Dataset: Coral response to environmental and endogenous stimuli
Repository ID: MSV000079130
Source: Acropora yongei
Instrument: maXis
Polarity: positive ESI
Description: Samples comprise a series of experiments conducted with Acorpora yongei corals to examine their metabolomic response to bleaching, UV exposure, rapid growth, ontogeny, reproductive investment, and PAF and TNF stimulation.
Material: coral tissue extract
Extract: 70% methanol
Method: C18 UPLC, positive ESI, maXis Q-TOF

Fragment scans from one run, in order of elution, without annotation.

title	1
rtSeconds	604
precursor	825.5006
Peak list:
226.952(100)
822.608(93)
823.609(76)
757.543(74)
758.549(56)
336.925(41)
430.909(28)
821.610(25)
556.408(24)
745.487(24)
129.060(22)
379.903(22)
443.353(21)
446.893(21)
378.905(20)
265.961(20)
405.174(19)
472.908(19)
459.296(18)
693.438(18)
602.475(18)
602.524(18)
690.553(18)
769.521(18)
822.518(18)
362.932(18)
387.254(18)
607.487(17)
485.360(17)
216.917(17)
381.291(17)
689.466(17)
757.445(17)
608.881(16)
757.724(16)
317.208(16)

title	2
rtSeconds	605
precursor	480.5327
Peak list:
195.059(100)
309.149(100)
270.311(95)
412.089(78)
274.145(71)
138.054(70)
379.166(66)
306.907(64)
241.110(61)
225.105(56)
414.286(53)
281.172(46)

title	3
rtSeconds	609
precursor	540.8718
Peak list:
200.952(100)
129.991(31)
265.964(20)
338.941(17)
375.953(16)
408.104(16)
419.202(16)
474.320(15)
310.930(15)
134.999(14)
539.350(14)
235.094(13)
226.951(12)
243.940(12)
443.269(12)
202.959(12)
175.067(12)
252.876(12)
174.949(11)
184.886(11)
221.104(11)
336.929(11)
132.983(11)
201.954(11)
473.353(11)
475.377(11)
236.170(11)
497.391(10)
538.250(10)
383.328(9)
294.932(9)
133.976(9)
158.963(9)
362.921(9)
402.838(9)
475.312(9)

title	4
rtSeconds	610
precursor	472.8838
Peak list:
200.951(100)
471.323(25)
393.273(15)
471.244(15)
198.975(15)
197.977(14)
407.220(14)
255.926(13)
159.964(12)
277.904(12)
336.919(12)
270.973(12)
268.941(11)
227.963(11)
339.128(11)
303.150(10)
405.320(10)
433.361(10)
413.282(9)
471.366(9)
203.884(9)
433.050(9)
470.353(8)
226.955(7)
271.984(7)
373.183(7)
322.875(6)
339.175(5)
468.262(5)

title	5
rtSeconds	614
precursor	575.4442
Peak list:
573.448(100)
573.518(73)
485.361(50)
226.951(45)
217.113(39)
431.312(33)
445.318(33)
349.288(32)
303.194(31)
249.180(30)
447.414(29)
499.372(29)
573.370(29)
149.100(28)
473.422(28)
534.815(28)
113.067(27)
311.930(27)
371.156(27)
487.357(27)
573.566(27)
179.138(27)
333.237(27)
447.338(26)
557.454(26)
572.428(26)
390.297(25)
516.460(25)
394.307(25)
503.432(25)
195.095(24)
527.203(24)
201.134(24)
507.392(24)
243.940(23)
516.406(23)

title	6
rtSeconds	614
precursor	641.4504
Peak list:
639.457(100)
226.951(73)
576.463(42)
216.922(32)
575.448(31)
375.250(29)
637.907(28)
384.895(26)
200.954(25)
417.215(25)
624.448(24)
262.262(24)
541.366(24)
289.139(24)
572.419(24)
638.438(24)
639.386(24)
571.437(23)
577.666(23)
232.043(23)
455.333(22)
573.469(22)
252.989(21)
289.180(21)
499.383(21)
577.360(21)
626.319(21)
405.346(21)
487.353(21)
331.051(20)
427.218(20)
503.401(20)
477.362(19)
158.961(19)
580.467(19)
371.102(18)

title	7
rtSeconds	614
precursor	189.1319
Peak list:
134.097(100)
149.120(48)
135.099(25)
116.068(13)
173.111(12)
151.129(11)
175.117(11)
120.073(11)
122.081(10)
150.118(10)
174.124(10)
144.076(9)
159.067(7)
118.077(5)
161.071(3)

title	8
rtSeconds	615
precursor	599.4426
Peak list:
597.446(100)
226.952(63)
531.350(47)
200.951(43)
533.450(34)
362.925(33)
405.349(32)
281.094(30)
133.102(29)
294.940(29)
227.951(28)
159.089(27)
150.120(27)
193.126(26)
336.923(26)
185.018(25)
181.125(24)
190.923(23)
318.243(23)
430.907(23)
527.248(23)
201.956(23)
596.402(23)
317.203(22)
517.433(22)
158.966(22)
364.297(22)
366.908(21)
413.144(21)
189.118(21)
555.437(21)
326.899(20)
497.354(20)
175.114(20)
591.891(19)
354.893(19)

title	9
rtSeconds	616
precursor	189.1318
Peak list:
134.095(100)
149.120(29)
150.137(17)
174.112(15)
147.099(15)
150.120(14)
50.908(13)
135.101(12)
128.965(12)
118.967(12)
143.981(11)
148.113(11)
173.108(10)
159.094(9)
160.112(9)
108.905(9)
145.091(5)
135.990(5)

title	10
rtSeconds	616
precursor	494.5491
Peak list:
226.956(100)
270.318(98)
492.550(90)
283.118(77)
357.151(77)
158.961(66)
243.285(64)
487.345(63)
216.915(61)
129.989(60)
242.286(58)
268.093(57)
129.079(50)
359.155(41)
278.226(39)
305.215(36)
428.227(31)
492.221(31)
434.381(29)

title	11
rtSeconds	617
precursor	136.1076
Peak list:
121.089(100)
120.080(51)
106.066(27)
134.094(16)
118.067(10)
107.074(10)
122.091(8)
92.052(4)
104.050(4)
94.058(3)
103.053(3)
131.074(3)
132.126(3)
120.019(2)
91.056(2)
122.859(2)
115.129(2)
119.074(2)
108.074(2)
93.070(2)
122.947(2)

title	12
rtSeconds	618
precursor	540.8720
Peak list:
200.952(100)
226.954(25)
158.967(17)
107.967(15)
183.960(14)
134.999(12)
125.097(11)
175.036(11)
243.937(11)
483.024(11)
252.886(11)
201.949(10)
200.980(10)
259.191(10)
129.987(10)
221.973(10)
301.220(10)
294.878(9)
445.258(9)
268.954(9)
320.859(9)
266.970(9)
538.621(9)
265.960(9)
475.387(9)
432.360(8)
501.391(8)
215.106(8)
270.991(8)
336.930(8)
369.204(8)
347.288(7)
485.306(7)
197.967(7)
471.179(7)
506.399(7)

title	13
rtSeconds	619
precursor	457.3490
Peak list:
189.157(100)
149.020(94)
233.116(85)
129.987(84)
330.882(82)
455.339(82)
200.940(79)
265.133(75)
309.161(75)
299.203(67)
131.909(60)
72.044(57)
123.040(57)
162.946(57)
452.938(39)

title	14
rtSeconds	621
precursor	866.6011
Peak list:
226.949(100)
488.406(91)
667.453(80)
667.495(61)
697.465(57)
474.380(50)
223.095(50)
668.464(48)
312.110(47)
330.140(47)
378.826(47)
717.371(47)
362.926(46)
423.095(46)
489.400(44)
583.378(44)
201.031(42)
291.144(42)
405.347(42)
265.959(41)
257.112(41)
485.340(41)
485.914(41)
818.625(41)
613.418(40)
202.045(39)
539.166(39)
625.892(39)
381.114(39)
404.362(39)
783.558(39)
797.524(39)
240.076(38)
484.061(38)
549.884(38)
646.523(38)

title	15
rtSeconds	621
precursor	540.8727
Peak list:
200.954(100)
226.948(41)
308.898(21)
272.021(19)
221.968(19)
197.055(19)
158.964(18)
198.979(18)
293.096(18)
197.976(18)
152.068(18)
134.999(17)
107.962(16)
203.110(16)
230.921(16)
518.861(16)
307.204(16)
201.965(15)
266.970(13)
476.389(13)
149.093(12)
205.049(12)
471.394(12)
494.308(12)
336.907(12)
269.130(12)
349.092(11)
214.010(10)
282.291(10)
497.299(10)
503.322(9)
538.436(9)
310.919(8)
521.512(8)
337.850(8)
470.371(7)

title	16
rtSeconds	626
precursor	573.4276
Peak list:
226.950(100)
571.423(96)
200.953(74)
501.433(61)
403.347(53)
540.350(52)
231.172(51)
207.140(49)
187.115(48)
209.038(45)
129.983(44)
372.174(43)
500.402(43)
243.928(39)
263.160(39)
207.063(39)
435.361(39)
362.917(38)
528.512(38)
303.119(37)
499.374(37)
273.181(36)
374.928(36)
516.335(35)
301.230(35)
158.964(34)
317.201(33)
567.937(33)
222.932(32)
227.955(32)
566.918(32)
188.118(31)
242.913(31)
405.307(31)
570.430(31)
179.101(30)

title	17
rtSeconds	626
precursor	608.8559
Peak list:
200.952(100)
336.929(31)
265.964(25)
268.964(19)
485.370(17)
198.962(14)
269.134(13)
385.002(13)
227.949(13)
150.121(12)
173.080(12)
197.975(12)
237.116(12)
310.927(12)
184.068(11)
124.936(11)
157.120(11)
226.948(11)
520.364(11)
572.456(11)
132.988(11)
286.847(11)
595.506(11)
242.928(10)
475.348(10)
429.357(10)
135.001(9)
157.061(9)
201.962(9)
469.327(9)
606.386(9)
148.002(9)
232.066(9)
362.924(9)
447.356(9)
327.906(9)

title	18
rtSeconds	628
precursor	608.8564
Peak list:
200.951(100)
158.963(42)
560.464(31)
336.931(29)
270.981(28)
201.957(22)
221.120(22)
390.221(20)
541.409(19)
362.929(19)
487.311(19)
305.222(17)
243.018(17)
368.940(17)
448.367(17)
160.975(17)
184.076(17)
242.929(17)
551.472(17)
391.307(16)
485.380(16)
605.509(15)
296.232(15)
317.899(15)
226.946(14)
249.960(14)
268.956(14)
411.428(14)
572.432(14)
377.413(13)
334.162(13)
571.499(13)
536.872(13)
202.053(12)
475.321(12)
379.927(12)

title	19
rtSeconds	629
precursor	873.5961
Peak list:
226.948(100)
362.920(56)
498.897(53)
430.911(52)
791.579(44)
158.969(42)
838.835(38)
294.941(36)
609.301(31)
588.134(30)
543.455(29)
602.858(29)
446.874(28)
531.845(28)
393.289(27)
401.943(26)
671.558(26)
445.361(25)
669.481(25)
238.106(24)
431.915(24)
445.390(24)
598.853(24)
748.475(24)
653.842(23)
831.581(23)
555.439(23)
575.982(23)
599.847(23)
802.572(23)
394.879(22)
651.859(22)
668.817(22)
702.874(22)
844.445(22)
513.992(22)

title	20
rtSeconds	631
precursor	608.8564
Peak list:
200.952(100)
226.950(33)
336.924(22)
605.534(22)
146.979(17)
575.855(16)
606.399(16)
243.941(15)
336.958(15)
213.094(14)
416.294(14)
107.968(14)
379.911(14)
132.990(13)
405.839(13)
300.915(12)
605.463(12)
158.961(12)
338.934(12)
415.300(12)
129.984(11)
394.363(11)
572.465(11)
134.996(11)
265.953(10)
268.967(10)
237.107(10)
574.404(10)
224.101(10)
242.921(10)
294.122(10)
419.341(10)
203.027(9)
379.945(9)
378.907(9)
511.214(9)

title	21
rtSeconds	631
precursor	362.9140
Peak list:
158.963(100)
226.952(35)
90.977(32)
230.054(19)
258.113(17)
240.056(16)
193.083(16)
330.134(14)
123.035(13)
159.970(10)
241.065(10)
361.222(9)
360.179(9)
231.064(6)

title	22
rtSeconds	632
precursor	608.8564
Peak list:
200.951(100)
226.951(46)
158.963(22)
129.994(18)
379.234(16)
197.981(15)
271.979(14)
607.294(14)
582.414(14)
589.481(13)
199.156(13)
251.127(13)
368.876(13)
472.892(13)
557.458(13)
336.934(12)
572.438(12)
435.341(12)
383.298(12)
378.924(11)
337.943(11)
452.982(11)
201.958(11)
236.134(11)
434.876(11)
540.754(11)
430.916(10)
489.370(10)
242.935(10)
255.231(10)
282.312(10)
515.360(10)
277.219(10)
298.921(10)
337.091(10)
574.450(10)

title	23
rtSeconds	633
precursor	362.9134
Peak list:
158.965(100)
226.956(44)
90.976(28)
361.218(25)
160.968(24)
200.955(24)
230.063(23)
240.054(19)
346.217(19)
214.043(15)

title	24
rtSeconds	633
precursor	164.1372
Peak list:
134.097(100)
135.105(98)
120.080(35)
149.120(23)
136.108(20)
148.110(19)
122.095(10)
121.091(8)
91.075(8)
118.054(7)
92.063(7)
134.118(6)
94.068(6)
106.067(5)
119.070(5)
62.088(5)
133.080(5)
107.092(4)
148.083(4)

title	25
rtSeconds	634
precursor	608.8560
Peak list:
200.951(100)
336.925(88)
404.911(42)
606.462(29)
226.952(25)
606.521(25)
270.972(23)
385.194(21)
235.132(17)
299.169(16)
378.923(16)
208.067(16)
394.289(16)
337.935(15)
166.009(15)
265.962(15)
541.341(15)
201.960(14)
472.377(14)
268.942(14)
407.133(14)
164.921(13)
294.941(13)
345.248(13)
472.969(13)
227.952(13)
333.974(13)
269.990(13)
576.383(13)
159.972(12)
403.307(12)
575.389(12)
267.957(12)
405.917(12)
472.919(12)
581.881(11)

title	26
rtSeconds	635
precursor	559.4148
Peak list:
226.951(100)
557.325(79)
557.454(76)
158.962(71)
557.504(58)
553.381(50)
123.117(45)
301.296(44)
267.123(43)
135.006(42)
299.206(41)
555.311(41)
227.060(40)
263.082(39)
367.233(39)
287.154(38)
352.895(38)
476.650(38)
305.170(37)
285.114(36)
487.372(36)
200.957(36)
218.932(35)
473.358(35)
556.432(35)
117.067(34)
301.213(34)
500.451(31)
538.505(31)
216.922(31)
319.232(31)
265.960(29)
557.156(29)
499.494(27)
551.332(24)
521.331(23)

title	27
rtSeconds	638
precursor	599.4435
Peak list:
597.452(100)
226.951(83)
158.962(33)
362.932(31)
430.911(30)
459.340(28)
469.374(28)
429.336(28)
471.370(19)
207.074(19)
237.107(19)
192.928(18)
416.189(18)
242.934(18)
463.344(18)
200.951(18)
208.078(17)
90.980(17)
470.323(16)
294.932(16)
271.171(16)
326.897(16)
497.352(16)
597.576(16)
555.466(15)
291.157(15)
517.430(15)
375.965(15)
533.449(15)
375.205(14)
473.388(14)
311.917(14)
455.449(14)
174.941(14)
363.927(14)
597.521(14)

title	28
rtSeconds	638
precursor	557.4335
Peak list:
226.947(100)
555.435(94)
158.965(54)
200.950(48)
216.923(43)
429.335(32)
400.306(26)
554.423(25)
366.909(25)
133.100(24)
245.113(22)
355.169(22)
555.864(22)
432.364(22)
218.919(21)
130.990(20)
491.440(20)
502.487(20)
411.085(19)
301.216(18)
525.433(17)
107.967(17)
217.944(17)
289.154(17)
285.047(17)
555.344(16)
287.161(16)
428.326(16)
198.129(16)
293.209(16)
436.341(15)
265.966(15)
501.381(15)
375.961(14)
482.521(14)
520.567(14)

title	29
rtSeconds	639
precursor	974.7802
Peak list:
226.951(100)
430.912(69)
498.896(48)
362.927(47)
634.865(36)
566.885(32)
702.865(29)
494.553(26)
294.947(20)
310.907(19)
567.885(17)
938.778(16)
249.154(15)
685.106(15)
499.914(14)
199.095(14)
576.511(13)
906.838(13)
295.943(13)
435.877(13)
633.840(13)
704.927(13)
835.608(13)
472.896(13)
567.926(13)
678.916(13)
903.566(13)
158.963(12)
703.890(12)
480.513(12)
537.985(12)
630.507(12)
227.956(12)
346.251(12)
631.422(12)
702.952(12)

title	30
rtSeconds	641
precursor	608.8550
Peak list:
336.923(100)
200.952(64)
404.914(43)
226.950(34)
265.961(33)
606.410(23)
606.504(22)
283.218(19)
177.090(17)
268.963(16)
444.078(16)
401.955(15)
428.350(15)
227.951(14)
335.946(14)
544.469(14)
405.073(13)
514.951(12)
161.063(12)
294.948(12)
405.908(12)
376.215(12)
158.964(12)
446.896(12)
457.327(12)
606.545(12)
272.973(11)
379.914(11)
207.134(11)
428.902(11)
546.490(11)
605.433(11)
106.949(10)
362.921(10)
473.915(10)
514.892(10)

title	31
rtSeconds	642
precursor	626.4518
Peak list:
558.489(100)
559.493(52)
560.488(14)
200.953(11)
226.952(10)
352.898(6)
557.468(5)
340.359(5)
624.497(5)
216.923(5)
623.466(5)
354.102(5)
284.913(4)
310.931(4)
525.394(4)
158.968(4)
166.048(4)
371.331(4)
311.153(4)
362.908(4)
407.905(4)
413.301(4)
294.957(4)
343.184(4)
553.856(4)
129.992(4)
475.745(4)
549.429(4)
623.398(4)
624.616(4)
201.964(4)
336.916(4)
392.289(4)
559.373(4)
197.976(3)
406.231(3)

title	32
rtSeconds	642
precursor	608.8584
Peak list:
200.954(100)
265.960(27)
606.520(21)
158.967(21)
385.176(20)
132.988(17)
137.105(17)
239.114(15)
221.121(15)
318.185(15)
151.137(14)
266.962(13)
264.930(13)
310.960(13)
173.055(12)
226.954(12)
605.527(12)
606.863(12)
404.032(12)
379.227(12)
457.330(12)
281.090(11)
362.934(11)
378.924(11)
606.466(11)
576.422(11)
310.930(10)
606.412(10)
242.929(10)
308.302(10)
336.930(10)
330.254(10)
430.923(10)
505.416(9)
294.933(9)
472.927(9)

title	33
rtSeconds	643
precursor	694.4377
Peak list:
558.483(100)
559.488(36)
226.953(17)
560.473(12)
692.454(11)
626.488(10)
427.132(9)
285.964(9)
560.576(8)
559.568(8)
561.490(8)
286.012(8)
265.120(8)
265.992(8)
311.298(8)
653.453(8)
176.009(7)
495.578(7)
623.460(7)
282.937(7)
556.418(7)
353.927(7)
175.068(7)
421.900(7)
502.874(7)
237.193(6)
434.883(6)
537.517(6)
555.423(6)
515.892(6)
158.964(6)
556.864(6)
629.464(6)
216.914(6)
228.204(6)
430.914(6)

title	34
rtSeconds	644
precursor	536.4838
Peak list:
262.249(100)
250.249(21)
280.259(18)
281.264(16)
263.254(10)
226.947(9)
251.248(9)
500.480(7)
127.109(7)
227.952(7)
266.951(7)
253.273(6)
518.488(6)
123.113(6)
265.954(6)
280.306(6)
206.131(6)
257.273(6)
234.224(6)
109.095(6)
264.257(6)
233.223(6)
501.488(6)
221.230(5)
90.977(5)
165.080(5)
159.960(5)
197.972(5)
228.084(5)
256.260(5)
163.147(5)
232.922(5)
369.342(5)
135.112(5)
133.098(5)
191.173(5)

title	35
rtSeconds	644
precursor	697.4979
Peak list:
559.475(100)
226.949(92)
200.946(91)
558.478(88)
362.929(79)
158.958(77)
689.423(64)
695.501(62)
218.933(54)
629.489(53)
561.452(48)
553.408(47)
411.149(43)
430.895(42)
434.327(42)
218.909(41)
352.884(41)
297.028(40)
312.948(39)
369.208(39)
213.072(39)
277.096(39)
627.530(38)
494.227(37)
107.974(36)
498.879(36)
627.489(36)
629.416(36)
355.900(35)
474.350(35)
603.442(35)
677.514(35)
220.925(34)
422.898(34)
625.851(34)
633.842(34)

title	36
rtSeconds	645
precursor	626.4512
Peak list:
558.477(100)
226.950(59)
559.486(55)
200.950(27)
557.427(20)
623.460(17)
593.840(14)
227.950(13)
352.910(13)
158.964(13)
547.380(13)
285.925(13)
562.726(13)
367.264(12)
353.086(12)
421.320(12)
284.896(12)
339.158(12)
526.427(12)
225.157(11)
349.274(11)
353.918(11)
499.395(11)
624.622(11)
493.012(11)
553.459(11)
555.404(11)
283.986(10)
362.928(10)
336.924(10)
583.550(10)
254.960(10)
265.957(10)
559.153(10)
255.119(10)
355.183(10)

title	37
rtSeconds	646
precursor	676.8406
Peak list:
336.922(100)
472.898(51)
404.911(42)
200.952(39)
401.939(32)
540.889(30)
378.893(24)
270.981(21)
674.448(19)
250.123(19)
338.932(19)
610.421(17)
498.906(17)
522.109(17)
583.870(17)
650.249(16)
226.950(16)
443.929(16)
151.128(15)
608.475(15)
645.280(15)
294.932(15)
405.914(15)
463.384(15)
560.808(15)
673.445(15)
199.171(14)
238.038(14)
242.930(14)
434.922(14)
610.952(14)
430.935(14)
265.959(13)
432.920(13)
592.505(13)
607.563(13)

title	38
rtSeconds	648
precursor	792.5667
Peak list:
790.566(100)
158.962(88)
731.500(85)
226.949(80)
184.070(51)
146.979(49)
732.511(42)
200.948(40)
656.498(32)
366.981(31)
472.932(29)
373.237(29)
769.586(28)
561.451(27)
265.952(26)
306.091(26)
534.733(25)
540.885(25)
608.517(25)
657.519(25)
734.474(25)
607.507(24)
725.517(24)
423.327(24)
474.947(24)
615.577(23)
710.505(23)
336.917(23)
505.381(22)
709.354(22)
169.193(21)
506.863(21)
746.480(21)
344.193(20)
362.928(20)
531.461(20)

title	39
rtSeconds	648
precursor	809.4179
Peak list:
226.949(100)
265.961(49)
184.072(32)
334.962(32)
430.908(31)
450.048(28)
583.266(28)
401.927(27)
506.316(27)
227.972(26)
150.128(25)
333.952(25)
805.410(25)
807.522(25)
239.959(24)
404.917(24)
472.915(24)
242.933(22)
472.876(22)
742.565(22)
219.041(21)
327.216(21)
514.898(21)
362.928(21)
614.575(21)
133.995(20)
200.952(20)
336.924(20)
446.904(20)
506.881(19)
775.516(19)
275.226(19)
627.440(19)
673.593(19)
158.965(18)
606.467(18)

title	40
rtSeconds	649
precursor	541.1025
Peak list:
200.950(100)
135.001(14)
123.116(13)
269.861(13)
159.966(13)
116.031(12)
230.932(12)
265.965(12)
226.944(12)
250.911(12)
336.918(11)
495.209(11)
413.338(11)
502.994(9)
132.985(9)
190.129(9)
378.929(9)
446.904(9)
158.962(9)
399.203(8)
289.905(8)
518.633(8)
129.987(8)
471.380(8)
497.408(7)
500.275(7)
201.821(6)
403.173(5)
201.247(4)
